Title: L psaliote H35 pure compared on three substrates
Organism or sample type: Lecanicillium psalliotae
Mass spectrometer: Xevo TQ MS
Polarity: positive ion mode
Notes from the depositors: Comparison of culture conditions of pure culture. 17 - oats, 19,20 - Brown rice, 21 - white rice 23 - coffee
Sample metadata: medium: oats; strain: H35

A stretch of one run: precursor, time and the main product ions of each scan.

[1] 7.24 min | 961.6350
MZ: [140.0696,208.1453,209.1341,221.0892,300.2943,311.2147,324.1060,339.2920,351.2448,553.1380,573.2401,575.5239,586.1017,618.5159,681.3336,681.3622,683.3553,684.3806]
intensity: [35,52,47,66,72,33,33,32,37,35,29,39,49,32,48,100,34,32]

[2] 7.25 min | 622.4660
MZ: [116.1388,183.1196,213.0655,247.0913,253.1302,284.2348,317.2098,318.2089,339.2456,344.2594,347.2142,395.2777,433.3082,479.2599,500.2607,563.4683,587.3289,606.3633]
intensity: [21,11,9,12,12,12,100,24,13,10,25,9,12,13,9,32,12,45]

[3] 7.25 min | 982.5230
MZ: [355.0677,377.3266,401.9848,402.1999,506.2175,531.3715,533.1344,574.1248,606.1626,608.1653,608.2003,617.8104,645.4703,699.3298,699.3643,819.5338,820.5510,935.7765]
intensity: [30,19,23,14,17,23,15,14,100,12,14,14,14,18,51,14,31,13]

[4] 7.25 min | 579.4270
MZ: [73.0459,222.0791,301.2198,302.2228,303.2498,356.0750,485.3131,541.3743]
intensity: [14,22,100,24,81,13,20,20]

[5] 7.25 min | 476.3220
MZ: [243.1130,272.1749,280.9594,333.2117,393.2493,393.3060,394.3795,407.2844,417.2703,419.3441,444.3394,459.3362,459.3560,460.3575,474.7191]
intensity: [63,57,80,69,69,70,55,90,58,80,67,59,100,84,94]

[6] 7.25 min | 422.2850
MZ: [109.1004,165.0906,187.1138,191.0979,195.1727,205.1194,217.1173,223.1433,237.1613,267.1766,321.2202,365.3122,367.3039,375.2944,383.1630,384.9590,389.2851,391.2969]
intensity: [28,31,64,28,39,86,28,56,58,47,32,28,57,36,41,32,35,100]

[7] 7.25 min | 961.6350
MZ: [163.1133,181.1617,249.0791,298.2095,360.2378,376.3294,538.5297,547.4468,575.5332,584.4124,681.3389,681.5193,682.3388,683.3620,684.3232,922.5383,925.7340,959.6619]
intensity: [59,54,50,64,48,56,49,100,82,55,96,81,75,60,78,48,53,49]

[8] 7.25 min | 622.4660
MZ: [133.0660,213.0764,233.0820,242.0669,248.0857,249.0926,261.1593,304.2668,315.1875,317.2097,317.3752,318.2034,347.2186,395.2718,500.2912,512.3131,583.4489,605.3608]
intensity: [10,7,8,7,9,15,9,9,18,100,8,9,9,11,9,7,13,27]

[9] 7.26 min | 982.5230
MZ: [180.1020,208.0297,563.0627,564.0693,606.1470,606.1913,607.4387,684.4867,699.3536,700.3599,741.4866,819.5613,820.5551,879.7261,980.7919]
intensity: [21,20,46,36,22,43,39,23,100,42,20,21,24,22,21]

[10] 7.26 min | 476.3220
MZ: [67.0544,155.0879,155.1789,157.1020,185.0136,189.1593,216.1083,339.2666,349.2144,351.9342,355.0843,363.1894,392.2352,394.2507,421.3571,457.3772,461.2911,462.3282]
intensity: [50,50,41,65,42,42,57,37,60,100,34,42,44,36,55,37,40,40]

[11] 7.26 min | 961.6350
MZ: [135.1204,281.2496,309.2748,365.0984,466.0863,525.1644,538.5152,570.3362,587.2863,601.5203,632.5114,664.4612,681.3575,827.5244,839.5129,929.7537,945.6499,959.7080]
intensity: [63,89,77,61,94,57,80,59,67,76,53,67,56,61,81,59,62,100]

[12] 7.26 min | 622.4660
MZ: [206.0818,213.0692,246.0817,267.1755,299.1705,317.2105,318.2115,319.2204,347.2319,389.1726,399.1373,498.2304,521.4010,528.3772,587.3578,605.3531,605.3833,606.3625]
intensity: [13,14,16,16,63,100,26,20,21,27,13,24,15,13,14,43,27,14]

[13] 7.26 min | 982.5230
MZ: [207.0359,281.0387,281.0545,288.2454,293.2210,341.0119,475.0011,608.9894,630.4175,699.3580,850.6329,923.6616]
intensity: [36,32,51,28,35,29,29,31,43,100,26,35]

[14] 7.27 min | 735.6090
MZ: [236.1500,454.3531,472.3628,473.3651,474.3755,480.3667,481.3700,498.3796,499.3827]
intensity: [23,37,100,36,6,25,5,73,15]

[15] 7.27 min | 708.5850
MZ: [236.1492,428.3379,446.3470,447.3502,480.3689,481.3726,498.3787,499.3772,708.5772]
intensity: [1,1,10,3,1,1,3,1,100]

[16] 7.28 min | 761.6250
MZ: [236.1484,355.0666,480.3689,481.3748,498.3781,499.3792]
intensity: [10,6,32,6,100,27]

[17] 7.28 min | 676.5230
MZ: [339.2456,676.5207]
intensity: [2,100]

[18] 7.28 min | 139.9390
MZ: [59.9268,59.9370,98.9631,100.9544,115.0596,128.0612]
intensity: [15,31,39,34,22,100]

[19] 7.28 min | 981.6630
MZ: [563.0783,606.1769,699.3524,700.3510,964.7868]
intensity: [17,23,100,22,16]

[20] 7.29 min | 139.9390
MZ: [98.9641,98.9891,99.9617,127.0590]
intensity: [51,37,34,100]

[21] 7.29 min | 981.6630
MZ: [207.0307,230.0753,310.1282,377.3130,605.4451,607.1581,643.3881,649.5709,654.4498,699.3602,700.3506]
intensity: [18,19,18,27,18,27,20,17,19,100,31]

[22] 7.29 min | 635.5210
MZ: [81.0717,91.0495,95.0891,163.1545,175.1499,245.2251,253.2546,263.2390,264.2414,281.0539,337.2745,338.2787,353.2732,355.2782,617.5174,618.5019,618.5336,635.5224]
intensity: [11,9,8,8,8,45,9,40,8,6,61,20,6,18,34,10,7,100]

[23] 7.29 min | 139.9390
MZ: [96.0837,100.9520,103.9557,115.0442,127.0486]
intensity: [51,31,40,64,100]

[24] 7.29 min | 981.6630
MZ: [147.1124,151.1167,195.1069,281.0473,316.2010,346.3029,355.0592,450.0858,603.5791,697.0377,700.3516,906.4471,935.3351,942.3732,943.5306,965.6732,979.6154]
intensity: [55,51,86,76,43,53,79,45,56,43,68,40,100,57,64,41,50]

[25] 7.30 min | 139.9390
MZ: [98.9614,100.9547,128.0619]
intensity: [100,44,86]

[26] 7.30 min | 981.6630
MZ: [171.0970,187.1397,377.3170,449.2914,487.1288,489.0513,538.3494,575.1500,579.7073,600.5140,607.1898,634.4832,699.3359,721.5035,843.8136,848.6890,940.6116,945.6368]
intensity: [100,49,57,40,48,54,39,48,40,54,39,74,78,62,44,39,61,46]

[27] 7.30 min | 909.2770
MZ: [73.0475,207.0314,223.0645,266.9984,267.9970,281.0506,282.0515,283.0484,341.0192,342.0169,343.0134,355.0699,356.0706,357.0677,371.0996,429.0897,430.0856,431.0884]
intensity: [6,5,7,24,5,38,10,6,35,14,6,100,33,17,8,21,10,7]

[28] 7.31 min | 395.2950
MZ: [149.1320,177.1673,185.1332,195.1194,199.1450,212.1519,237.1598,251.1792,269.1914,293.2260,294.2296,307.2413,308.2493,311.2368,341.0196,377.3172,378.3204,379.3318]
intensity: [5,7,7,5,7,5,8,6,7,36,10,13,6,36,6,100,25,9]

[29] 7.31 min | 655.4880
MZ: [133.0845,317.2121,319.2222,351.2470,377.2483,377.3036,392.2806,655.4894]
intensity: [1,1,1,1,1,1,1,100]

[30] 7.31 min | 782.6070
MZ: [184.0743,695.5223,696.5208,697.5259,708.5544]
intensity: [11,100,49,10,9]

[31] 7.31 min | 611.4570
MZ: [148.1169,177.1117,221.0843,273.1882,319.2240,320.2265,357.0646,493.3345,556.3911,597.4874,611.4641]
intensity: [1,1,1,1,4,1,1,1,1,1,100]

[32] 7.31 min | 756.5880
MZ: [184.0727,498.3742,669.5051,670.5096,671.5115,682.5345,683.5421,756.5776]
intensity: [16,6,94,48,13,7,7,100]

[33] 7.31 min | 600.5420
MZ: [264.2680,282.2772,300.2920,306.2789,320.2599,546.5139,564.5198,564.5442,565.5417,582.5449,583.5492,584.5575]
intensity: [13,41,17,5,9,5,8,8,6,100,52,5]

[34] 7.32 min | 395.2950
MZ: [107.0866,135.1142,200.1161,215.1835,237.1615,269.1910,293.2277,307.2396,311.2351,341.0100,342.0192,354.3716,376.3113,377.2959,377.3222,378.3175,378.3375,395.2974]
intensity: [14,13,12,18,23,20,63,21,33,20,13,34,23,21,100,29,18,34]

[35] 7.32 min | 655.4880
MZ: [319.2231,375.2440,655.4897]
intensity: [1,1,100]

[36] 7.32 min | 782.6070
MZ: [695.5217,696.5251,697.5286,708.5510]
intensity: [100,47,10,9]

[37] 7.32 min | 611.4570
MZ: [319.2230,320.2161,356.0716,378.3213,415.2540,569.3656,611.4639]
intensity: [4,1,1,1,1,1,100]

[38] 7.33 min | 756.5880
MZ: [184.0723,498.3828,669.5067,670.5052,671.5135,682.5381]
intensity: [16,7,100,37,9,6]

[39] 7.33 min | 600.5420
MZ: [264.2650,282.2784,300.2914,320.2607,546.5195,564.5290,582.5458,583.5469,584.5515]
intensity: [9,47,17,5,5,18,100,38,7]

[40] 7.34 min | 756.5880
MZ: [184.0727,355.0580,426.2979,480.3659,498.3840,669.4486,669.5076,670.5070,671.5016,682.5509,683.5412]
intensity: [24,6,5,23,43,6,100,37,7,8,5]

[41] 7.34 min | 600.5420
MZ: [264.2697,282.2787,283.2863,300.2910,318.2999,320.2559,564.5367,565.5435,582.5450,583.5471]
intensity: [11,37,8,11,4,4,21,9,100,42]

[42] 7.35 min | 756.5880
MZ: [124.9997,184.0701,307.0744,355.0604,391.2787,415.0516,417.0412,477.2447,480.3683,480.5819,498.3780,577.3279,615.4888,669.5095,670.5089,715.5009,717.3879,725.4244]
intensity: [10,40,5,7,5,10,7,7,23,9,78,6,8,100,31,11,7,11]

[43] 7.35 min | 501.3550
MZ: [147.0676,149.0479,164.1116,175.1558,221.0812,236.1459,281.0520,282.0491,313.2523,359.2822,377.2599,393.3152,395.3372,411.3110,415.0423,416.0342,442.3660,485.2842]
intensity: [42,28,23,45,27,32,100,28,22,26,29,26,24,31,30,31,49,26]

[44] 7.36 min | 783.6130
MZ: [695.5217,696.5245,697.5289,708.5494,709.5529]
intensity: [100,54,11,11,5]

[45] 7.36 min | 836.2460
MZ: [73.0485,223.0641,266.9982,268.0038,281.0496,282.0502,283.0471,341.0167,342.0193,343.0186,355.0667,356.0703,357.0664,358.0699,371.0952,429.0921,430.0871,431.0896]
intensity: [10,19,18,12,38,22,13,41,29,12,100,76,56,12,12,10,14,9]

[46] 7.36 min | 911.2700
MZ: [73.0476,207.0306,266.9987,268.9941,281.0505,282.0532,283.0509,341.0148,342.0178,343.0191,355.0692,356.0696,357.0658,358.0706,371.1042,429.0851,430.0880,431.0742]
intensity: [16,17,26,18,51,21,47,37,32,42,100,99,99,36,22,21,26,14]

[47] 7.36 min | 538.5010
MZ: [133.0848,177.1133,239.1362,284.2901,327.1994,429.2545,461.2882,485.3213,485.3609,486.3158,486.3314,520.5243,522.5186]
intensity: [7,6,4,15,13,11,4,100,6,11,4,9,5]

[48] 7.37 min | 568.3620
MZ: [73.0622,89.0624,133.0889,143.0889,192.0661,230.0288,251.1828,253.1951,323.0838,351.0817,371.2062,375.3008,377.3127,377.3328,378.3306,461.9669,509.3501,527.3812]
intensity: [14,75,28,17,11,18,34,11,11,22,11,11,100,59,33,14,12,11]

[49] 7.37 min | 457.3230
MZ: [131.0649,304.0839,314.2491,314.2885,333.1800,339.0811,361.3042,363.2999,380.3380,381.3348,387.7689,388.1620,401.9785,417.3416,417.3635,425.2948,441.2922]
intensity: [41,27,24,31,24,26,42,29,100,58,32,36,23,67,51,22,45]

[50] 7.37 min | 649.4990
MZ: [93.0684,98.1034,185.1329,273.1556,336.2191,337.2373,338.2434,339.2398,430.0820,536.3423,592.3683,592.3972,593.4767,607.4121,607.5717,613.4804,632.6007,649.5005]
intensity: [2,1,1,1,1,3,2,2,1,2,1,2,1,1,3,1,1,100]

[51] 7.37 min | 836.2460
MZ: [223.0627,266.9972,268.0024,268.9976,281.0520,282.0514,283.0526,341.0194,342.0190,343.0140,355.0703,356.0720,357.0669,358.0677,371.0973,429.0865,430.0905,431.0806]
intensity: [9,31,12,7,44,18,10,30,14,15,100,80,67,13,14,14,11,14]

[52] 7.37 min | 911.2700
MZ: [266.9992,268.0011,268.9978,281.0518,282.0485,283.0495,284.0467,341.0184,342.0163,343.0144,355.0688,356.0679,357.0666,358.0666,429.0940,430.0872,431.0861,909.6724]
intensity: [26,25,12,52,11,20,13,46,35,29,100,68,81,21,11,12,27,30]

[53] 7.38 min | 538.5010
MZ: [89.0600,133.0850,219.1994,262.2548,266.2881,267.0769,272.2603,284.2968,285.3116,289.1752,377.3245,385.3147,429.2584,485.3149,485.3428,520.5078,522.4608,522.4935]
intensity: [10,17,5,8,15,8,8,9,7,5,5,7,8,100,19,8,5,5]

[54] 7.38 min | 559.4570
MZ: [83.0906,133.1056,147.1161,173.1375,245.2327,274.2661,279.2293,280.1858,457.2917,491.3409,491.3599,519.2783,521.3604,521.5141,533.3589,540.5095,540.5385,541.5422]
intensity: [5,14,5,10,7,10,13,8,6,7,19,6,100,7,11,10,25,14]

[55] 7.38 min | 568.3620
MZ: [101.0449,162.0572,217.1883,253.1927,287.2607,338.9522,356.2025,368.3657,371.2240,377.3052,377.3188,378.3210,384.3264,394.2935,462.9547,493.3230,521.3521,536.4055]
intensity: [18,17,29,23,23,23,19,18,47,37,100,20,43,19,20,17,23,29]

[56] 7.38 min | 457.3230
MZ: [102.0524,151.0200,159.0769,255.1071,269.2361,278.1833,281.2340,380.3521,397.3257,399.1324,399.3140,401.9959,403.2480,415.0308,417.3300,419.3297,435.3383,441.3777]
intensity: [43,27,35,34,35,48,28,100,43,38,34,33,30,53,61,33,36,36]

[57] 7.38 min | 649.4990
MZ: [147.1159,254.9973,276.2679,293.2454,311.2665,337.2326,338.2267,338.2443,378.3299,393.2607,468.3738,477.3938,519.4009,607.5766,620.5201,637.6654,647.4817,649.4985]
intensity: [1,1,1,1,1,6,1,1,1,1,1,1,1,1,1,1,1,100]

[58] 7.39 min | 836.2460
MZ: [207.0340,208.0327,223.0685,266.9988,268.0022,281.0520,282.0543,283.0453,341.0168,342.0199,343.0151,344.0138,355.0679,356.0686,357.0685,358.0667,429.0850,431.0892]
intensity: [11,7,14,21,8,36,16,10,22,26,15,8,100,66,43,9,11,6]

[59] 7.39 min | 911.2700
MZ: [73.0475,225.0476,266.9980,268.9945,281.0533,282.0526,283.0480,341.0185,342.0128,343.0152,355.0674,356.0709,357.0703,358.0677,429.0855,430.0881,431.0823,909.6698]
intensity: [10,10,31,16,45,23,28,54,18,33,100,81,85,24,25,18,17,28]

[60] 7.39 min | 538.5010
MZ: [89.0610,133.0873,177.1147,249.2578,266.2831,272.2543,283.1949,284.2927,327.2057,341.0016,341.3095,373.1881,481.3878,485.3187,493.2522,501.3876,520.5038,523.4464]
intensity: [7,18,12,11,12,6,6,6,6,7,6,7,6,100,6,8,7,9]

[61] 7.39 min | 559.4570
MZ: [57.0678,69.0691,81.0735,176.1099,187.1536,284.2967,300.2849,376.3041,376.3353,411.2740,491.3387,509.3469,520.3785,521.3586,540.4961,540.5219,559.4550]
intensity: [4,5,5,7,5,4,5,7,5,4,14,4,4,100,12,4,24]

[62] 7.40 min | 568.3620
MZ: [108.0823,151.0374,194.1147,227.1416,249.1654,269.1270,279.2305,291.2211,369.9716,375.2981,375.3143,378.3258,399.2185,460.9507,526.3491,527.3065,535.3713,550.0192]
intensity: [45,46,63,54,33,42,43,45,100,44,35,89,38,99,53,56,57,39]

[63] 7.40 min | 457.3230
MZ: [119.0853,134.1003,159.0832,189.1257,283.1682,327.9684,333.2218,338.2195,354.0087,398.3043,402.0061,414.2787,415.2958,416.3320,417.3271,417.3505,423.3086,440.3247]
intensity: [28,34,31,22,33,26,29,25,30,29,20,22,38,48,100,39,23,21]

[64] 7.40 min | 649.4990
MZ: [135.1238,211.1997,335.2618,337.2371,341.3059,393.2629,394.2521,574.3846,607.5722,649.4984]
intensity: [1,1,1,4,1,3,1,1,1,100]

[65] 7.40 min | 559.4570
MZ: [135.1185,140.0323,177.1314,283.2786,377.3272,379.3313,415.0231,425.3370,437.2392,475.0079,488.3764,491.1865,491.3494,493.2793,521.3159,521.3583,542.4751,559.4530]
intensity: [7,6,9,6,7,6,5,7,6,8,6,6,7,6,17,100,6,34]

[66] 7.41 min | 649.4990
MZ: [337.2289,338.2450,393.2596,649.5012]
intensity: [4,1,1,100]

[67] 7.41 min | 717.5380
MZ: [381.2611,656.4911,657.5031,658.5060,659.5193,717.5278]
intensity: [1,1,5,2,1,100]

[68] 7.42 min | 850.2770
MZ: [207.0322,223.0647,266.9987,267.9987,281.0516,282.0511,283.0493,341.0170,342.0151,343.0143,355.0702,356.0706,357.0679,371.1023,415.0308,429.0899,430.0858,431.0885]
intensity: [10,8,22,5,35,6,5,37,13,8,100,39,15,9,4,23,8,5]

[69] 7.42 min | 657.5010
MZ: [89.0582,248.0925,280.1084,301.3000,308.2435,321.2533,343.0116,376.2534,377.2542,377.2902,377.3104,378.2642,394.3229,592.3708,626.5676,655.4780,655.5089,657.4984]
intensity: [2,4,2,2,1,7,3,5,3,2,1,2,2,1,1,9,5,100]

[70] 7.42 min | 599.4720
MZ: [264.2831,270.2846,282.2770,283.2802,300.2869,317.2197,318.3004,319.2231,321.2340,322.2586,470.8212,547.5233,560.5069,564.5421,567.3201,582.5494,583.5551,599.4658]
intensity: [3,2,11,3,2,2,2,7,5,2,3,3,2,5,3,24,15,100]

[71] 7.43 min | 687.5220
MZ: [125.1306,177.1140,251.1872,270.0802,296.1240,351.2573,363.2521,377.3214,390.2783,433.3299,510.4660,544.9329,551.6045,641.3384,648.4299,670.4896,685.6564,687.5172]
intensity: [1,1,1,1,1,3,1,2,1,1,1,1,1,1,1,1,3,100]

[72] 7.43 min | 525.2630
MZ: [123.1137,148.9946,252.2337,259.2502,276.2565,276.2705,327.1899,327.2078,385.1891,399.2113,401.2501,401.2714,458.3560,482.4671,510.4629,510.4815,511.5892,523.3710]
intensity: [10,18,24,9,25,65,10,12,14,9,13,17,10,30,100,39,11,14]

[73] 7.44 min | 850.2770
MZ: [207.0322,223.0652,266.9993,267.9990,281.0509,282.0531,341.0182,342.0180,355.0698,356.0704,357.0683,371.1000,429.0892,430.0877,431.0873]
intensity: [6,6,15,5,32,8,34,10,100,32,14,9,22,8,6]

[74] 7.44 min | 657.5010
MZ: [109.0985,125.1365,163.0439,261.0799,267.1619,280.1161,303.2112,328.2077,337.2877,359.2552,377.3302,378.2624,382.3004,396.1255,479.9869,640.5876,655.4692,657.5054]
intensity: [4,5,5,4,4,7,2,3,3,3,3,3,8,4,3,3,5,100]
